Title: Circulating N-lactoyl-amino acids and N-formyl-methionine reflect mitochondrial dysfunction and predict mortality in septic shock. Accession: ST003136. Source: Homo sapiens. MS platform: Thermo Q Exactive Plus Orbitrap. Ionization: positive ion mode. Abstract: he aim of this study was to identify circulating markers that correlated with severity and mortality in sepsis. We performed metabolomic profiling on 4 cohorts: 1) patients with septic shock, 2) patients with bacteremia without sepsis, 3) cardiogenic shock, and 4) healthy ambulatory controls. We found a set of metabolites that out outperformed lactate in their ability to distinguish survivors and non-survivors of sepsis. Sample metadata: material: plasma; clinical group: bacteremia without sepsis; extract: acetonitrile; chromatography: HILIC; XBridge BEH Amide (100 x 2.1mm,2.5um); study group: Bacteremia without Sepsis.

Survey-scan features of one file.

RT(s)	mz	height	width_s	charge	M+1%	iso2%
497	231.069	1.2e5	24	-	-	-
497	116.090	1.1e5	36	-	-	-
497	367.031	3.3e4	19	-	-	-
498	80.049	3.8e5	19	-	-	-
498	118.123	3.8e5	21	-	-	-
498	133.100	1.2e5	5	1	10	42
498	514.096	1.1e5	29	-	-	-
498	171.053	4.9e4	25	-	-	-
498	147.171	3.0e4	14	-	-	-
500	147.119	1.2e5	18	-	-	-
500	147.108	9.4e4	9	-	-	-
500	297.041	6.9e4	25	-	-	-
500	276.054	4.6e4	20	-	-	-
501	98.060	8.2e4	143	-	-	-
501	133.092	4.6e4	22	-	-	-
501	313.072	3.0e4	23	-	-	-
502	315.068	3.3e4	18	-	-	-
506	175.113	1.3e5	12	-	-	-
506	163.108	5.0e4	47	-	-	-
507	185.128	3.2e4	13	-	-	-
511	168.946	5.7e4	198	-	-	-
513	158.118	3.1e4	13	-	-	-
514	130.123	7.4e4	13	-	-	-
514	99.067	6.3e4	361	-	-	-
514	197.126	5.8e4	9	-	-	-
514	129.139	5.1e4	11	-	-	-
514	234.918	4.5e4	72	-	-	-
514	171.076	3.2e4	375	-	-	-
514	116.066	3.2e4	21	-	-	-
514	184.920	3.0e4	151	-	-	-
515	176.141	6.9e4	12	-	-	-
517	175.151	4.8e4	17	-	-	-
528	298.187	1.9e5	16	-	-	-
532	309.165	4.3e4	63	-	-	-
533	471.976	7.9e4	77	-	-	-
533	325.160	3.6e4	25	-	-	-
536	445.968	4.7e4	69	-	-	-
537	130.050	3.7e5	121	1	7	-
537	365.996	5.7e4	69	-	-	-
539	156.077	8.7e5	67	-	-	-
